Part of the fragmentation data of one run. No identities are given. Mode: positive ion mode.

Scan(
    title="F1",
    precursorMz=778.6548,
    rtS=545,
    peaks={209.0117: 3, 221.0467: 10, 237.0435: 6, 467.4071: 14, 473.3286: 16, 491.3385: 10, 495.4369: 7, 547.4706: 8, 549.4861: 11, 575.4954: 14, 577.5207: 6, 694.3437: 4, 710.3809: 33, 725.6128: 8, 731.5856: 4, 743.6198: 68, 761.6262: 15, 778.6500: 100}
)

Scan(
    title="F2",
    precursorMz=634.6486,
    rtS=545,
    peaks={266.2852: 19, 268.2977: 1, 284.2959: 3, 368.3911: 8, 537.4313: 1, 616.6335: 25, 617.4252: 1, 632.6155: 1, 632.6429: 1, 634.6478: 100}
)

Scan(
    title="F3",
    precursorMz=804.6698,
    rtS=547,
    peaks={184.0723: 4, 257.2121: 2, 313.2773: 3, 493.4259: 28, 495.4387: 14, 521.4536: 25, 559.4483: 2, 573.4836: 9, 575.5013: 15, 601.5052: 4, 601.5245: 3, 603.5232: 2, 621.4728: 7, 745.4584: 4, 745.4831: 4, 769.6025: 4, 787.6472: 6, 804.6732: 100}
)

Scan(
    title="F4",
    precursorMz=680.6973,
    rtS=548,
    peaks={59.0624: 4, 147.1191: 1, 273.2611: 1, 367.3273: 3, 367.3442: 1, 369.3528: 25, 439.1851: 2, 439.2038: 5, 495.2638: 22, 551.3284: 25, 607.3871: 30, 635.6585: 2, 645.5474: 5, 645.5701: 1, 645.5848: 2, 662.6644: 2, 663.4509: 100, 680.6978: 29}
)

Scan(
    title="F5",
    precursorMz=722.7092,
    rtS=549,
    peaks={59.0623: 9, 369.3533: 10, 423.3459: 4, 425.3600: 12, 437.3592: 2, 449.3606: 15, 451.3764: 5, 463.3827: 3, 505.4275: 2, 521.4521: 1, 561.4816: 3, 575.5016: 18, 589.5192: 2, 646.6483: 2, 671.5784: 2, 704.6918: 4, 705.4977: 7, 722.7089: 100}
)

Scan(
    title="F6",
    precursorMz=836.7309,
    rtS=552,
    peaks={184.0718: 1, 253.2174: 1, 517.4244: 1, 521.4556: 4, 523.4666: 2, 536.4376: 1, 537.4511: 18, 549.4845: 17, 563.4667: 21, 565.4780: 14, 577.5169: 3, 591.4959: 13, 619.5236: 3, 653.5964: 1, 801.6601: 1, 819.6361: 1, 819.7067: 4, 836.7286: 100}
)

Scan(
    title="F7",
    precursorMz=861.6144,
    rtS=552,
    peaks={195.0364: 100, 278.2329: 6, 549.4956: 7, 550.4863: 18, 561.4580: 11, 562.4608: 11, 563.4656: 12, 564.4688: 9, 566.4872: 10, 574.4803: 7, 575.5005: 9, 576.5065: 20, 578.5161: 7, 587.4634: 11, 588.4631: 17, 589.4755: 8, 590.4785: 15, 844.7205: 24}
)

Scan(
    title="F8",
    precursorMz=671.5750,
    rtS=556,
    peaks={135.1190: 4, 147.1182: 3, 161.1338: 5, 195.0377: 3, 201.1623: 6, 203.1783: 3, 243.2105: 8, 247.2483: 4, 259.2373: 4, 303.2310: 13, 342.2993: 3, 367.3363: 10, 369.3481: 100, 524.4697: 4, 635.6534: 4, 636.6005: 15, 640.6376: 10, 671.5740: 91}
)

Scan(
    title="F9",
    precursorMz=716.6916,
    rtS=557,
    peaks={59.0634: 29, 716.6871: 100}
)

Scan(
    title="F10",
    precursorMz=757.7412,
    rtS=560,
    peaks={83.0869: 2, 100.1127: 36, 184.0760: 4, 337.2431: 13, 338.2430: 9, 355.2711: 2, 397.2933: 1, 398.2845: 2, 483.3770: 1, 696.5782: 2, 696.6042: 2, 697.5377: 1, 697.5858: 34, 727.5731: 2, 740.5087: 1, 741.5894: 2, 757.7418: 100}
)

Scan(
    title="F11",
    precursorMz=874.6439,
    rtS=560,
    peaks={195.0350: 2, 217.0172: 37, 575.4938: 2, 577.5137: 1, 587.4888: 2, 601.5112: 2, 680.6147: 100, 857.7164: 2, 874.6464: 78}
)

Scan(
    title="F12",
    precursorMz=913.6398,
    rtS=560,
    peaks={116.9673: 6, 195.0349: 100, 576.5007: 7, 589.4684: 5, 591.4839: 9, 592.4656: 5, 592.5019: 22, 602.4964: 5, 613.4811: 9, 614.4672: 7, 615.4942: 6, 616.5240: 6, 625.5206: 5, 680.6057: 8, 878.7277: 12, 896.7283: 15, 896.7620: 4, 913.6498: 66}
)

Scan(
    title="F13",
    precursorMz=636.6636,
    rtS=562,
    peaks={268.2990: 21, 286.3085: 3, 296.3298: 1, 368.3871: 9, 562.5973: 1, 578.5826: 1, 601.5159: 1, 618.6519: 27, 619.6276: 1, 634.6035: 1, 636.6625: 100}
)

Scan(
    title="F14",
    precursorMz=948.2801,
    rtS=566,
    peaks={59.0636: 9, 888.4935: 6, 948.2805: 100}
)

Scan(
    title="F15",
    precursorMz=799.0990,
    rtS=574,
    peaks={184.0717: 1, 217.0178: 47, 393.0239: 2, 393.0465: 1, 411.0444: 100, 587.0574: 4, 605.0721: 31, 717.6039: 3, 799.1031: 17}
)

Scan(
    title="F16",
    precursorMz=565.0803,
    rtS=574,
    peaks={116.9676: 3, 159.0197: 2, 195.0359: 28, 268.9502: 3, 310.9872: 4, 311.0010: 2, 329.0048: 15, 353.0296: 2, 353.0497: 2, 369.8952: 3, 371.0532: 100, 565.0858: 9}
)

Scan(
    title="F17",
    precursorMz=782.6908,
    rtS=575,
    peaks={59.0638: 11, 184.0732: 100, 481.3761: 11, 495.4530: 5, 523.4711: 13, 551.5015: 38, 577.5205: 6, 579.5267: 7, 579.5460: 5, 589.0994: 6, 599.5053: 7, 723.4932: 10, 723.5377: 4, 747.6345: 17, 765.6200: 6, 765.6512: 10}
)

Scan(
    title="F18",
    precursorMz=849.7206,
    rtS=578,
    peaks={59.0617: 3, 103.0857: 2, 467.4125: 2, 472.0622: 2, 547.4722: 3, 550.3978: 2, 550.4905: 3, 564.5110: 3, 576.4919: 7, 576.5135: 8, 578.4955: 2, 743.5800: 2, 743.6067: 3, 814.4822: 2, 832.6246: 2, 832.6598: 6, 832.6928: 3, 849.7301: 100}
)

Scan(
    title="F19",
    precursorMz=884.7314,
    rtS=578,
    peaks={311.2583: 1, 313.2751: 2, 339.2888: 2, 549.4904: 3, 569.4473: 1, 571.4698: 2, 573.4846: 39, 575.4997: 55, 577.5153: 5, 587.4644: 2, 599.5012: 2, 601.5173: 2, 611.4625: 3, 613.4797: 1, 625.5141: 2, 849.6866: 3, 867.7029: 19, 884.7300: 100}
)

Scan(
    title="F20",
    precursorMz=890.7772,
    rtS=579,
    peaks={279.2319: 1, 545.4518: 2, 569.4537: 3, 571.4687: 2, 575.4937: 1, 577.5146: 18, 589.4783: 1, 591.4959: 55, 593.5115: 2, 595.4673: 2, 597.4818: 1, 603.5322: 21, 617.5100: 23, 619.4695: 1, 619.5242: 1, 623.4948: 1, 873.7453: 12, 890.7697: 100}
)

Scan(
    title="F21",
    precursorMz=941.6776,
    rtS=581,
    peaks={116.9680: 5, 152.9923: 3, 195.0354: 100, 311.2510: 3, 577.5276: 2, 578.5272: 5, 599.5052: 3, 615.4982: 3, 619.4671: 4, 620.4691: 6, 620.5138: 4, 621.4889: 5, 622.4913: 4, 642.5317: 2, 747.5821: 2, 795.6382: 7, 881.5510: 2, 924.7664: 5}
)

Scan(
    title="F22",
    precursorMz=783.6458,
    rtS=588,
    peaks={59.0629: 7, 60.0654: 1, 184.0727: 5, 185.0805: 1, 467.4020: 1, 495.4385: 1, 501.3976: 1, 519.4431: 1, 521.4493: 1, 527.3925: 1, 538.4572: 1, 724.4916: 1, 781.1700: 1, 783.6428: 100}
)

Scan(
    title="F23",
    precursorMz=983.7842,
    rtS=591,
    peaks={59.0648: 3, 184.0739: 4, 195.0405: 3, 196.0343: 2, 261.1007: 2, 767.6710: 2, 767.7042: 3, 771.6431: 3, 788.6228: 4, 789.5923: 4, 789.6159: 20, 797.6492: 2, 849.6808: 3, 897.6704: 3, 898.6843: 17, 898.7088: 6, 923.6621: 12, 983.7781: 100}
)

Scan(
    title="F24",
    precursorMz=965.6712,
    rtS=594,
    peaks={217.0172: 7, 771.6417: 63, 948.6798: 4, 965.6730: 100}
)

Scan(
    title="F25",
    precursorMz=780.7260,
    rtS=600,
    peaks={265.2534: 2, 479.4020: 2, 481.4230: 76, 493.4228: 19, 495.4383: 52, 507.4395: 91, 509.4539: 56, 521.4545: 100, 523.4705: 12, 535.4699: 68, 537.4852: 20, 549.4836: 17, 551.5006: 2, 563.5010: 100, 577.5156: 15, 591.5302: 9, 763.6805: 4, 778.1978: 3}
)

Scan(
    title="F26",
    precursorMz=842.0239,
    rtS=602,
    peaks={184.0707: 19, 521.4541: 24, 543.4202: 32, 543.4597: 32, 549.4921: 57, 553.4794: 25, 571.4597: 25, 571.5019: 17, 573.4706: 17, 575.5036: 100, 743.0162: 57, 783.5597: 29, 824.7346: 60, 825.6731: 50}
)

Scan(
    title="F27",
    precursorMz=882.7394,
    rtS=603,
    peaks={197.0814: 2, 561.4830: 13, 563.5020: 2, 571.4697: 2, 573.4836: 6, 575.5045: 3, 583.4662: 2, 585.4871: 5, 587.5012: 6, 589.5216: 3, 597.4855: 6, 599.4987: 5, 601.5165: 2, 611.5009: 3, 623.5018: 3, 864.8094: 4, 865.7172: 12, 882.7490: 100}
)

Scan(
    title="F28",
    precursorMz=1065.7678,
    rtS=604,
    peaks={116.9656: 7, 134.9769: 4, 195.0351: 72, 195.1224: 6, 237.0821: 52, 238.0846: 16, 495.4482: 7, 789.6257: 3, 795.7150: 4, 845.7420: 7, 849.6517: 4, 849.6783: 36, 849.7021: 14, 875.7092: 8, 1048.6562: 6, 1048.6876: 8, 1048.7229: 6, 1065.7616: 100}
)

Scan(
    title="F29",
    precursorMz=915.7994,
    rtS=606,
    peaks={339.2899: 5, 340.2904: 3, 341.3105: 2, 577.5107: 4, 578.5197: 3, 602.5197: 4, 603.5288: 42, 604.5328: 100, 605.5489: 5, 606.5488: 12, 614.4854: 2, 615.4958: 3, 616.4973: 2, 635.4044: 2, 637.4213: 3, 880.7473: 5, 898.6125: 2, 898.7502: 27}
)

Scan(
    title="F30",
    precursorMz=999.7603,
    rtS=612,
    peaks={116.9685: 6, 152.9897: 2, 195.0367: 100, 196.0403: 22, 197.0405: 3, 575.5045: 1, 652.5442: 2, 917.6853: 8, 939.6996: 3, 941.6724: 2, 982.6962: 2, 996.4750: 1}
)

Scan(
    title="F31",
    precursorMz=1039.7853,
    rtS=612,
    peaks={116.9671: 1, 195.0370: 15, 210.1703: 1, 237.0834: 100, 547.4602: 2, 550.5109: 1, 846.7692: 2, 847.7386: 5, 847.7663: 2, 851.7004: 12, 875.7004: 3, 877.7020: 1, 877.7366: 3, 979.7192: 13, 986.7222: 1, 986.7523: 5, 1004.7513: 5, 1022.7169: 2}
)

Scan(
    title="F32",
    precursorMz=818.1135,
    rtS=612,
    peaks={184.0785: 35, 252.2673: 52, 518.5268: 100, 518.5488: 12, 519.4322: 4, 521.4526: 29, 545.4619: 17, 547.4808: 43, 551.5006: 41, 573.4639: 17, 575.5020: 4, 577.4945: 4, 600.5972: 13, 800.7806: 36}
)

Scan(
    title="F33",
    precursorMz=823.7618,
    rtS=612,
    peaks={522.4592: 35, 523.4621: 57, 524.4664: 73, 525.4767: 57, 526.4792: 38, 547.4704: 12, 548.4722: 48, 549.4764: 93, 550.4830: 100, 551.4918: 63, 552.4956: 54, 576.5024: 31, 577.5082: 67, 578.5087: 68, 579.5247: 19, 580.5251: 16, 605.5379: 13, 606.5439: 16}
)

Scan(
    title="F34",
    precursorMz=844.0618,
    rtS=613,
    peaks={133.0996: 3, 287.2337: 24, 313.2721: 4, 521.4478: 5, 523.4724: 62, 545.4537: 60, 547.4699: 66, 549.4692: 28, 549.4998: 39, 571.4724: 89, 573.4774: 11, 577.5087: 100, 577.5309: 11, 599.5081: 57, 826.7703: 20}
)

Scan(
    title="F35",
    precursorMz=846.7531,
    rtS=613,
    peaks={237.2213: 5, 263.2370: 10, 265.2527: 3, 311.2575: 4, 313.2730: 5, 339.2885: 3, 547.4679: 73, 549.4835: 100, 551.5048: 7, 573.4833: 86, 575.4983: 87, 577.5147: 15, 601.5144: 65, 603.5303: 11, 811.7139: 8, 829.7238: 41, 844.0347: 7, 846.7477: 55}
)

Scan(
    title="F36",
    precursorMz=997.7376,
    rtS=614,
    peaks={116.9670: 5, 143.1202: 2, 152.9905: 1, 195.0356: 100, 575.4864: 1, 601.5111: 2, 623.4899: 2, 627.5388: 1, 650.5229: 4, 652.5386: 2, 847.7631: 2, 851.6932: 2, 851.7225: 1, 877.6926: 2, 937.7326: 3, 955.7406: 2, 980.6716: 4, 997.7338: 78}
)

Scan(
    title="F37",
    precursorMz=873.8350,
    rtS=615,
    peaks={261.2219: 4, 263.2375: 9, 264.2408: 4, 550.4897: 6, 573.4861: 47, 574.4888: 66, 575.4996: 77, 576.5027: 100, 577.5172: 17, 578.5204: 29, 599.5007: 60, 600.5037: 85, 601.5172: 41, 602.5188: 64, 604.5355: 6, 838.7340: 14, 856.7421: 86, 870.9636: 7}
)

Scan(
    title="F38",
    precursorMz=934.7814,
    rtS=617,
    peaks={264.2654: 1, 587.4928: 1, 589.5177: 15, 611.4901: 1, 612.6018: 2, 613.5143: 7, 623.5007: 1, 625.5116: 3, 635.4948: 2, 637.5182: 2, 647.4955: 4, 649.5122: 2, 852.7131: 12, 916.8447: 19, 917.6613: 2, 917.7574: 5, 928.7433: 2, 934.7787: 100}
)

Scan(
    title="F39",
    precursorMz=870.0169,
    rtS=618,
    peaks={509.4396: 52, 521.4584: 10, 535.4534: 39, 535.4730: 24, 549.4642: 15, 549.4870: 100, 551.5033: 39, 563.4958: 47, 570.5558: 23, 571.4614: 20, 573.4733: 25, 575.5045: 60, 597.4819: 28, 598.5844: 21, 599.4860: 21, 603.5150: 21, 852.8387: 24, 853.7201: 18}
)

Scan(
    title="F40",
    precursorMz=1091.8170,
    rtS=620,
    peaks={116.9678: 2, 195.0350: 14, 237.0820: 100, 878.7230: 1, 897.6816: 2, 899.7695: 2, 903.7426: 2, 1074.7297: 2, 1074.9540: 3, 1091.8129: 19}
)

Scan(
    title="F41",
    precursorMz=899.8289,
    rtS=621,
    peaks={339.2894: 7, 550.4896: 9, 575.5024: 20, 576.5053: 35, 577.5170: 7, 578.5206: 13, 599.5025: 61, 600.5056: 100, 601.5179: 58, 602.5202: 97, 603.5340: 32, 604.5368: 61, 625.5179: 19, 626.5220: 44, 628.5361: 13, 864.7484: 15, 882.7599: 96, 896.8883: 7}
)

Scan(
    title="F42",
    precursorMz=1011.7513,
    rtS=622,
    peaks={116.9664: 4, 181.0242: 8, 195.0372: 73, 549.4911: 5, 817.6622: 16, 817.7009: 5, 822.7451: 8, 823.7827: 7, 827.7092: 16, 829.7216: 12, 849.8004: 5, 853.7285: 100, 877.7291: 5, 929.7194: 8, 929.7640: 53, 943.6610: 6, 943.6750: 7, 994.6669: 6}
)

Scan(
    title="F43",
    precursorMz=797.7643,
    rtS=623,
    peaks={239.2365: 1, 495.4388: 6, 496.4427: 10, 523.4705: 52, 524.4740: 100, 551.5009: 21, 552.5051: 49, 579.5314: 3, 580.5355: 9}
)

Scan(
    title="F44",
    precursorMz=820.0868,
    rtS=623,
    peaks={95.0877: 5, 520.5452: 19, 521.4544: 47, 522.4469: 19, 523.4684: 31, 546.4657: 6, 547.4730: 67, 548.4603: 19, 548.4834: 6, 549.4870: 32, 552.5016: 13, 575.4965: 59, 577.5154: 20, 802.7959: 100}
)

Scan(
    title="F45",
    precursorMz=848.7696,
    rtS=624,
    peaks={237.2208: 3, 239.2365: 4, 265.2521: 6, 313.2730: 4, 339.2888: 3, 547.4697: 4, 547.7238: 3, 549.4828: 100, 551.0197: 4, 551.4997: 40, 573.6562: 3, 575.4982: 89, 577.0716: 2, 577.5130: 78, 603.5297: 51, 831.7391: 18, 846.0417: 6, 848.7625: 43}
)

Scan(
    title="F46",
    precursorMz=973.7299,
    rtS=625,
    peaks={143.1160: 18, 195.0344: 100, 549.4830: 19, 549.4968: 18, 575.4945: 92, 577.5135: 59, 601.5180: 79, 603.5234: 41, 672.5008: 25, 848.5437: 31, 879.7206: 21, 903.7257: 30, 903.7587: 21, 913.7087: 40, 913.7342: 29, 956.6561: 30, 956.6978: 21, 956.7548: 34}
)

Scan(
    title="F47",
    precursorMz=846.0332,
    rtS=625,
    peaks={149.1455: 16, 239.2441: 20, 547.4537: 50, 547.4955: 22, 549.4850: 98, 550.5063: 63, 551.5022: 53, 572.4770: 31, 573.4763: 36, 573.4943: 74, 575.4925: 31, 575.5197: 100, 599.4973: 24, 645.8942: 16, 787.6205: 54, 787.6671: 36, 828.7827: 74, 828.8427: 18}
)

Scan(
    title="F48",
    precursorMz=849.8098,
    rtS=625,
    peaks={239.2372: 3, 263.2369: 2, 265.2528: 3, 313.2733: 3, 548.4743: 4, 549.4854: 71, 550.4885: 91, 551.5013: 40, 552.5047: 57, 575.5005: 78, 576.5038: 100, 577.5161: 52, 578.5188: 72, 603.5339: 16, 604.5369: 39, 814.7325: 2, 832.7454: 14, 847.0413: 6}
)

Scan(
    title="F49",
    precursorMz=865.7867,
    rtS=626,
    peaks={59.0626: 6, 239.2354: 1, 265.2528: 2, 547.4773: 2, 548.4788: 2, 549.4835: 16, 550.4869: 20, 551.5056: 12, 552.5033: 14, 575.5007: 18, 576.5020: 22, 577.5145: 14, 578.5178: 18, 579.5076: 1, 603.5341: 2, 604.5358: 12, 606.5461: 1, 865.7778: 100}
)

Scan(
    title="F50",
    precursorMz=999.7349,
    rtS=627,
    peaks={143.1192: 5, 195.0352: 90, 239.2420: 5, 247.2451: 4, 265.2532: 5, 339.2895: 5, 575.4988: 49, 577.5154: 43, 601.5148: 50, 603.5284: 35, 857.7606: 5, 874.7869: 5, 879.7340: 9, 939.7438: 16, 957.7511: 7, 982.6539: 5, 982.6943: 15, 999.7448: 100}
)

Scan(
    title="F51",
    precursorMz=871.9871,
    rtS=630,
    peaks={265.2516: 14, 549.4818: 14, 561.4778: 6, 563.5019: 100, 565.5219: 21, 572.5671: 13, 572.5900: 14, 574.5021: 12, 574.5932: 14, 575.5008: 56, 577.5191: 82, 589.5175: 96, 591.5399: 43, 599.5035: 15, 601.5161: 10, 603.5319: 73, 845.7661: 8, 855.7529: 6}
)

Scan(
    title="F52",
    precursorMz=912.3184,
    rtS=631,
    peaks={565.5144: 2, 589.5097: 2, 591.5313: 13, 603.5378: 2, 606.8459: 2, 607.8522: 20, 608.8606: 25, 609.8649: 22, 610.8724: 17, 611.8789: 11, 612.8866: 7, 613.5189: 4, 613.8944: 3, 625.5225: 4, 639.5386: 2, 894.8594: 7, 895.7672: 5, 912.3138: 100}
)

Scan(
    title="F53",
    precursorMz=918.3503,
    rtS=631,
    peaks={611.8843: 1, 612.8849: 16, 613.8896: 100, 614.8953: 16, 918.3478: 85}
)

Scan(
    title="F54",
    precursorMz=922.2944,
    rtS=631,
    peaks={577.5137: 1, 612.8928: 2, 613.8906: 9, 614.8992: 3, 615.8926: 4, 615.9220: 1, 616.8969: 4, 617.9035: 3, 918.3751: 1, 922.2982: 100}
)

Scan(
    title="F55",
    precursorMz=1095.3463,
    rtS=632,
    peaks={116.9678: 5, 134.9785: 2, 195.0356: 94, 196.0383: 5, 237.0816: 12, 238.0877: 3, 867.7227: 3, 879.6995: 1, 879.7423: 3, 906.7593: 3, 931.7979: 1, 1029.8425: 5, 1030.8452: 3, 1095.3452: 100}
)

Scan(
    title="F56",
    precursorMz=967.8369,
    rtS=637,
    peaks={59.0638: 5, 577.5071: 2, 578.5203: 1, 603.5286: 3, 605.5402: 2, 605.5601: 2, 627.5228: 2, 627.5435: 1, 629.5374: 1, 653.5729: 1, 882.7534: 22, 885.7834: 1, 907.7136: 1, 949.8091: 1, 950.6898: 4, 950.7115: 1, 950.7375: 1, 967.8387: 100}
)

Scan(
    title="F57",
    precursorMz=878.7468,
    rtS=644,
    peaks={265.2523: 1, 266.2568: 1, 575.5029: 2, 576.5045: 7, 577.5172: 36, 578.5225: 93, 579.5255: 100, 580.5360: 6, 581.5392: 7, 603.5319: 15, 604.5377: 55, 605.5414: 69, 606.5511: 2, 607.5543: 3, 861.7816: 6, 875.9907: 2}
)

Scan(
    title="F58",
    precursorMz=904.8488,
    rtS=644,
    peaks={265.2518: 1, 575.5019: 3, 576.5068: 2, 577.5160: 3, 578.5211: 4, 579.5258: 5, 601.5186: 7, 602.5217: 25, 603.5301: 50, 604.5383: 85, 605.5419: 100, 606.5521: 23, 607.5572: 26, 630.5529: 5, 631.5588: 8, 869.7850: 2, 887.7944: 12, 901.9066: 1}
)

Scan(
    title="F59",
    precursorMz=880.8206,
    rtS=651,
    peaks={265.2523: 1, 266.2548: 1, 551.5004: 3, 552.5052: 2, 553.5074: 2, 577.5180: 23, 578.5208: 69, 579.5254: 82, 580.5358: 69, 581.5388: 70, 605.5492: 22, 606.5522: 73, 607.5558: 83, 608.5676: 1, 609.5692: 1, 863.7922: 4, 877.9875: 3, 880.8184: 100}
)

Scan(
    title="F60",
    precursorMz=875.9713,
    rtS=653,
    peaks={253.2546: 8, 565.5233: 13, 573.4762: 5, 574.5789: 9, 575.5009: 60, 576.5061: 100, 577.5208: 65, 577.6591: 8, 578.5191: 83, 579.5327: 80, 580.4849: 5, 593.5411: 8, 601.5161: 53, 602.5220: 89, 602.6207: 14, 603.5405: 19, 604.5430: 21, 858.7473: 15}
)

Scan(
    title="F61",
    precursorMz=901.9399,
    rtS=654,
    peaks={252.2639: 14, 339.2872: 7, 577.5214: 6, 578.5208: 16, 600.4992: 24, 601.5156: 45, 602.5192: 96, 602.6250: 100, 603.5389: 41, 604.5346: 30, 604.6453: 8, 628.5317: 16, 630.5510: 7, 884.7703: 16, 884.8105: 23, 884.8663: 34, 884.8948: 6, 884.9223: 8}
)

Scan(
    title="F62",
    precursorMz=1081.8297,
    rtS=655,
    peaks={116.9678: 4, 195.0360: 83, 232.9919: 1, 867.8142: 1, 887.7442: 13, 1064.9355: 1, 1081.8322: 100}
)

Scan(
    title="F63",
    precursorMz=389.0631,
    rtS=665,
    peaks={116.9683: 26, 134.9782: 4, 152.9881: 2, 195.0359: 100, 329.0069: 1, 371.0534: 23, 389.0630: 7}
)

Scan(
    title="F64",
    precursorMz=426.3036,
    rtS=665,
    peaks={59.0704: 1, 101.0608: 57, 117.0899: 4, 159.0653: 3, 175.1265: 9, 195.0427: 19, 217.1413: 7, 368.2359: 6, 408.2089: 10, 409.2622: 27, 409.2874: 56, 426.2986: 100}
)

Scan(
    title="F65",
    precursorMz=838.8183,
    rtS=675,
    peaks={184.0712: 2, 398.3830: 2, 523.4628: 3, 537.4710: 2, 537.5195: 24, 551.4980: 17, 565.5527: 100, 579.5320: 9, 593.5830: 6, 621.6262: 2, 626.9918: 6, 761.5017: 5, 773.5349: 5, 778.6055: 2, 780.5485: 2, 791.5516: 3, 821.0189: 3, 821.7869: 12}
)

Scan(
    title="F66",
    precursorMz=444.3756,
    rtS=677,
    peaks={59.0628: 62, 111.0428: 3, 116.9675: 3, 185.1172: 6, 191.1789: 3, 195.0297: 6, 217.0228: 6, 250.1737: 17, 322.2040: 6, 347.3110: 9, 362.1861: 13, 364.3434: 6, 384.2118: 23, 385.2169: 5, 426.3080: 3, 427.3071: 35, 427.3707: 22, 444.3793: 100}
)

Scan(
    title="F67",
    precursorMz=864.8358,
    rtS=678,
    peaks={549.4963: 3, 551.5013: 2, 563.5058: 4, 563.5403: 12, 565.5527: 55, 577.5155: 26, 579.5260: 5, 579.5563: 2, 591.5704: 100, 593.5914: 10, 605.5396: 4, 605.5847: 3, 619.6094: 6, 782.5421: 3, 806.5699: 7, 847.7393: 2, 847.8046: 13, 847.8444: 3}
)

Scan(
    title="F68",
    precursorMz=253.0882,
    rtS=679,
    peaks={59.0630: 41, 88.9371: 3, 114.9526: 2, 116.9683: 64, 134.9785: 6, 152.9879: 2, 195.0357: 100, 253.0885: 11}
)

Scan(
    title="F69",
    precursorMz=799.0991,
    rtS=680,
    peaks={217.0171: 58, 393.0324: 2, 409.7326: 1, 411.0451: 100, 587.0652: 5, 605.0707: 41, 799.0988: 21}
)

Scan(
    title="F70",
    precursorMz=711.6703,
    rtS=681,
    peaks={59.0627: 34, 195.0368: 5, 296.1862: 1, 369.3528: 3, 406.2228: 3, 614.4854: 5, 640.4059: 3, 675.6212: 7, 676.4513: 5, 693.6639: 4, 694.4456: 14, 694.4987: 5, 711.6727: 100}
)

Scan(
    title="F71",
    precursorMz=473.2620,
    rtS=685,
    peaks={59.0632: 20, 116.9681: 14, 134.9780: 4, 152.9874: 2, 195.0354: 91, 217.0164: 2, 237.0828: 100, 279.0915: 14, 388.1969: 2, 412.9536: 2, 412.9673: 3, 413.0309: 3, 413.2898: 2, 437.1512: 3, 455.3559: 2, 456.3050: 1, 471.7517: 2, 473.2612: 100}
)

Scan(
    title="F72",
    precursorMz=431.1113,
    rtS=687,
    peaks={116.9681: 14, 134.9796: 2, 152.9882: 2, 195.0356: 68, 237.0825: 100, 413.1057: 1, 431.1075: 12}
)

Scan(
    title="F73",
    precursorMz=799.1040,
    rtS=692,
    peaks={217.0172: 56, 393.0310: 3, 411.0453: 100, 587.0613: 4, 605.0733: 33, 799.1004: 18}
)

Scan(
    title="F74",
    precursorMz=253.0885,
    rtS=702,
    peaks={59.0631: 42, 88.9373: 2, 114.9524: 2, 116.9682: 67, 134.9785: 5, 152.9886: 2, 195.0359: 100, 253.0889: 11}
)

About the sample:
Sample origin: Homo sapiens
Study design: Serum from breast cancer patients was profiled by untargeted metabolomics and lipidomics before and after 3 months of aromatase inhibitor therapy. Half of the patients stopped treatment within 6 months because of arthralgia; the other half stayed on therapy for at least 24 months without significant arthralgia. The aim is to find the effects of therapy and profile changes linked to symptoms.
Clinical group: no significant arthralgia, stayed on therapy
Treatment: aromatase inhibitor therapy
Time: 3 months
Method: positive mode
Material: serum
Dataset: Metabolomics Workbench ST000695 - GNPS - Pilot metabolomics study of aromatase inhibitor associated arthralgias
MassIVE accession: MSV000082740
